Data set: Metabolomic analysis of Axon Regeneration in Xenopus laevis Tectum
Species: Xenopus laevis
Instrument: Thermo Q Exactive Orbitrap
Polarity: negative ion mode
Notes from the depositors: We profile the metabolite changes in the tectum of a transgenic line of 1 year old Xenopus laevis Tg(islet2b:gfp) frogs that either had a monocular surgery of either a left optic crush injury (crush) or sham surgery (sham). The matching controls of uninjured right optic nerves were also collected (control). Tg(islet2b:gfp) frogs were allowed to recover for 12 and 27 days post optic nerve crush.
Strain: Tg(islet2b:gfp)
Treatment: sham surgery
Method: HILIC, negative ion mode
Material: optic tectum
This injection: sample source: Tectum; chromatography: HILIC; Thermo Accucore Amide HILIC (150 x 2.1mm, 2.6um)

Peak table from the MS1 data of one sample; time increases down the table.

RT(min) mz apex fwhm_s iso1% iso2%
1.90 177.8649 1.2e4 27 - -
1.90 307.9609 1.0e4 6 - -
1.90 195.8061 9.8e3 12 - -
1.90 194.9881 9.6e3 9 - -
1.90 102.9557 8.5e3 9 - -
1.90 166.8324 8.1e3 8 - -
1.90 443.6786 5.9e3 6 - -
1.90 199.7997 5.5e3 6 - -
1.90 506.7079 5.2e3 30 - -
1.90 118.0135 4.4e3 12 - -
1.90 92.9268 3.8e3 6 - -
1.90 87.7301 2.1e3 10 - -
1.90 208.8368 1.7e3 23 - -
1.91 68.9944 2.7e4 5 - -
1.95 198.8079 3.0e4 16 - -
1.95 142.8957 1.7e4 8 - -
1.95 144.9909 1.3e4 32 - -
1.95 159.8686 5.6e3 6 - -
1.95 98.9056 5.0e3 13 - -
1.95 146.8910 2.6e3 15 - -
1.95 190.9967 1.4e3 9 - -
1.97 144.8940 7.0e3 26 - -
1.97 224.8034 3.6e3 6 - -
1.97 112.9976 1.4e3 8 - -
2.00 221.8003 3.0e4 4 - -
2.00 180.8991 2.7e4 4 - -
2.00 180.8129 2.6e4 7 - -
2.00 186.0014 2.5e4 3 - -
2.00 235.9261 1.7e4 5 - -
2.00 267.7483 1.4e4 5 - -
2.00 126.9213 1.4e4 7 - -
2.00 146.9377 1.2e4 4 - -
2.00 233.8082 1.1e4 5 - -
2.00 269.7464 1.0e4 4 - -
2.00 182.8961 1.0e4 5 - -
2.00 265.7502 7.0e3 6 - -
2.00 225.8971 6.9e3 5 - -
2.00 126.8800 6.5e3 10 - -
2.00 199.8231 4.9e3 13 - -
2.00 258.9160 4.3e3 9 - -
2.00 188.9326 4.1e3 14 - -
2.00 271.7438 3.5e3 5 - -
2.00 789.5744 2.2e3 8 - -
2.00 595.3258 2.2e3 18 - -
2.00 87.7313 2.0e3 29 - -
2.00 203.8194 1.8e3 13 - -
2.00 205.8417 1.6e3 8 - -
2.00 201.1223 1.6e3 12 - -
2.02 134.0462 8.2e3 7 - -
2.02 275.8242 4.8e3 10 - -
2.02 273.8274 4.6e3 6 - -
2.02 288.0881 3.5e3 15 - -
2.02 179.9800 3.2e3 8 - -
2.04 164.0041 2.4e4 4 - -
2.04 344.9793 1.7e4 90 10 -
2.04 84.9894 1.3e4 28 - -
2.04 194.9881 1.2e4 12 - -
2.04 262.9762 8.2e3 27 - -
2.04 353.0762 3.8e3 13 - -
2.04 235.8054 2.7e3 10 - -
2.04 351.9108 2.5e3 10 - -
2.04 210.9832 1.6e3 9 - -
2.05 252.7367 1.6e3 14 - -
2.07 199.8106 1.8e3 17 - -
2.09 137.0082 3.9e4 3 - -
2.09 180.9724 3.0e4 12 - -
2.09 82.9529 2.7e4 5 - -
2.09 128.9585 2.3e4 4 - -
2.09 220.7666 1.4e4 13 - -
2.09 192.9282 5.8e3 5 - -
2.09 251.7870 5.3e3 13 - -
2.09 152.9246 4.1e3 19 - -
2.09 173.0843 4.0e3 9 - -
2.09 423.2228 2.0e3 16 - -
2.09 275.8800 1.9e3 9 - -
2.09 169.8489 1.9e3 7 - -
2.09 182.8994 1.7e3 26 - -
2.11 222.7646 3.2e4 16 - -
2.11 204.7911 2.6e4 7 - -
2.11 180.8117 2.4e4 14 - -
2.11 224.7626 2.3e4 16 - -
2.11 124.9233 2.2e4 8 - -
2.11 126.9213 2.1e4 8 - -
2.11 135.9700 1.7e4 12 - -
2.11 78.9176 1.3e4 7 - -
2.11 172.8672 1.3e4 6 - -
2.11 231.8104 7.9e3 8 - -
2.11 102.9556 5.2e3 5 - -
2.11 249.7892 3.7e3 10 - -
2.11 174.8643 2.1e3 7 - -
2.11 104.9527 2.0e3 4 - -
2.12 285.7079 2.7e4 15 4 86
2.12 164.0040 2.4e4 6 - -
2.12 190.9999 1.8e4 23 - -
2.12 105.9593 1.5e4 19 - -
2.12 237.7650 1.1e4 15 - -
2.12 197.8122 6.6e3 14 - -
2.12 258.9849 6.4e3 65 - -
2.12 190.0036 5.5e3 25 - -
2.12 94.9642 2.4e3 13 - -
2.12 131.0352 2.1e3 12 - -
2.12 248.7410 1.9e3 12 - -
2.12 789.5567 1.9e3 10 - -
2.12 230.9861 1.7e3 10 - -
2.12 175.9805 1.5e3 7 - -
2.14 206.7889 3.2e4 8 - -
2.14 196.8109 2.3e4 7 - -
2.14 208.7862 2.1e4 6 - -
2.14 283.7099 1.1e4 14 - -
2.14 331.6554 2.1e3 7 - -
2.14 188.8436 1.5e3 19 - -
2.14 186.8456 1.4e3 16 - -
2.16 252.0143 3.3e4 12 13 97
2.16 259.8164 2.2e4 12 - -
2.16 144.9909 1.4e4 15 - -
2.16 170.0232 1.3e4 10 - -
2.16 182.8099 1.3e4 7 - -
2.16 289.7030 9.2e3 15 - -
2.16 301.7694 7.5e3 10 - -
2.16 226.7607 7.3e3 15 - -
2.16 189.9310 7.0e3 12 - -
2.16 265.8512 6.7e3 6 - -
2.16 299.7719 4.9e3 13 - -
2.16 250.7390 4.8e3 12 - -
2.16 161.8491 4.7e3 10 - -
2.16 210.7832 4.2e3 10 - -
2.16 256.8221 4.2e3 10 - -
2.16 303.7669 3.7e3 17 - -
2.16 128.8770 3.6e3 6 - -
2.16 261.8134 3.3e3 15 - -
2.16 156.0558 3.0e3 12 - -
2.16 213.9731 2.7e3 6 - -
2.16 159.8444 2.6e3 21 - -
2.16 219.8449 2.4e3 12 - -
2.16 238.9316 2.2e3 10 - -
2.16 329.6576 2.0e3 10 - -
2.18 130.9915 1.7e3 42 - -
2.19 172.0917 3.2e3 12 - -
2.19 231.9456 3.0e3 20 - -
2.19 215.9711 2.7e3 15 - -
2.19 267.8482 2.6e3 21 - -
2.19 135.0496 2.5e3 10 - -
2.21 140.0044 1.3e3 18 - -
2.23 186.0014 2.8e4 12 - -
2.23 128.9586 2.7e4 8 - -
2.23 93.0067 2.3e4 4 - -
2.23 196.8109 2.2e4 4 - -
2.23 91.0015 2.0e4 7 - -
2.23 208.7862 1.7e4 5 - -
2.23 300.0968 1.4e4 21 - -
2.23 105.9593 1.0e4 6 - -
2.23 80.9732 6.4e3 4 - -
2.23 400.9097 3.0e3 14 - -
2.23 270.0654 2.4e3 4 - -
2.23 238.0930 2.4e3 13 - -
2.23 195.8032 2.3e3 9 - -
2.23 408.1795 2.2e3 15 - -
2.23 280.9087 1.7e3 15 - -
2.25 164.0040 1.9e4 7 - -
2.25 172.0910 3.8e3 16 - -
2.26 259.0012 3.7e3 31 - -
2.26 789.5796 2.1e3 18 - -
2.26 87.7304 2.1e3 27 - -
2.30 172.0831 4.9e3 9 - -
2.30 172.0822 2.3e3 6 - -
2.30 112.9967 1.5e3 27 - -
2.32 139.0010 3.8e4 9 - -
2.32 84.9500 3.7e4 4 - -
2.32 198.8080 3.4e4 27 - -
2.32 190.9280 3.3e4 4 - -
2.32 107.9927 3.1e4 4 - -
2.32 137.0082 2.8e4 4 - -
2.32 196.8109 2.7e4 9 - -
2.32 134.0463 2.7e4 5 - -
2.32 136.8610 2.6e4 14 - -
2.32 186.0015 2.6e4 5 - -
2.32 180.9724 2.5e4 3 - -
2.32 381.1605 2.0e4 10 22 -
2.32 259.8165 2.0e4 4 - -
2.32 386.0750 2.0e4 37 16 -
2.32 180.8117 1.8e4 5 - -
2.32 135.9700 1.8e4 5 - -
2.32 186.1031 1.8e4 15 - -
2.32 191.0000 1.7e4 14 - -
2.32 180.8991 1.6e4 5 - -
2.32 170.8702 1.5e4 4 - -
2.32 248.9606 1.4e4 4 - -
2.32 170.0232 1.4e4 4 - -
2.32 314.1126 1.1e4 36 20 -
2.32 142.8957 1.1e4 5 - -
2.32 197.8025 1.1e4 8 - -
2.32 138.8592 1.1e4 5 - -
2.32 206.0125 1.0e4 19 - -
2.32 105.9593 1.0e4 12 - -
2.32 231.9316 1.0e4 4 - -
2.32 102.9557 9.4e3 4 - -
2.32 138.0046 9.2e3 13 - -
2.32 123.9010 8.9e3 13 - -
2.32 316.9482 8.7e3 4 - -
2.32 118.0135 8.1e3 4 - -
